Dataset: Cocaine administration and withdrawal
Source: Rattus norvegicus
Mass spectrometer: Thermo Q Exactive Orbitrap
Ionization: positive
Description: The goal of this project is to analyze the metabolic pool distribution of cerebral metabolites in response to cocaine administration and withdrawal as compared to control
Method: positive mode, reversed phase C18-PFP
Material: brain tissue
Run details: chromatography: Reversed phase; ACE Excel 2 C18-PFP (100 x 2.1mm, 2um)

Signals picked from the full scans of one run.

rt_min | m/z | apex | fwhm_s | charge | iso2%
2.98 | 645.1 | 4.3e4 | 5 | - | -
2.98 | 653.1 | 3.8e4 | 6 | - | -
2.98 | 633.2 | 3.8e4 | 4 | - | -
2.98 | 798.1 | 3.7e4 | 2 | - | -
2.98 | 586.6 | 3.5e4 | 9 | - | -
2.98 | 744.8 | 2.9e4 | 4 | - | -
2.98 | 699.8 | 2.7e4 | 4 | - | -
2.98 | 691.4 | 2.7e4 | 4 | - | -
2.98 | 233.1 | 8.4e4 | 2 | - | -
2.98 | 579.9 | 7.8e4 | 3 | - | -
2.98 | 651.4 | 7.6e4 | 2 | 1 | -
2.98 | 814.0 | 7.3e4 | 3 | - | -
2.98 | 613.2 | 6.9e4 | 4 | - | -
2.98 | 724.6 | 6.8e4 | 3 | 1 | -
2.98 | 654.0 | 6.8e4 | 2 | - | -
2.98 | 816.7 | 5.5e4 | 2 | - | -
2.98 | 250.0 | 5.0e4 | 2 | - | -
2.98 | 640.1 | 4.7e4 | 4 | - | -
2.98 | 715.3 | 4.6e4 | 3 | - | -
2.98 | 605.6 | 4.5e4 | 4 | - | -
2.98 | 575.8 | 3.6e4 | 4 | - | -
2.98 | 641.3 | 3.5e4 | 3 | - | -
2.98 | 915.5 | 3.1e4 | 4 | - | -
2.98 | 720.7 | 2.9e4 | 4 | - | -
2.98 | 608.2 | 2.9e4 | 6 | - | -
2.98 | 635.5 | 2.6e4 | 3 | - | -
2.98 | 650.3 | 2.6e4 | 3 | - | -
2.99 | 909.5 | 8.8e4 | 3 | - | -
2.99 | 632.7 | 7.4e4 | 3 | - | -
2.99 | 688.6 | 7.3e4 | 4 | - | -
2.99 | 723.3 | 5.6e4 | 5 | - | -
2.99 | 801.1 | 4.8e4 | 3 | 1 | -
2.99 | 808.6 | 3.3e4 | 5 | - | -
2.99 | 556.7 | 3.1e4 | 2 | - | -
3.00 | 600.8 | 1.1e5 | 2 | 1 | -
3.00 | 695.9 | 1.0e5 | 2 | - | -
3.00 | 632.5 | 5.2e4 | 3 | - | -
3.00 | 730.2 | 3.5e4 | 5 | - | -
3.00 | 209.2 | 3.3e4 | 6 | - | -
3.00 | 707.5 | 2.9e4 | 6 | - | -
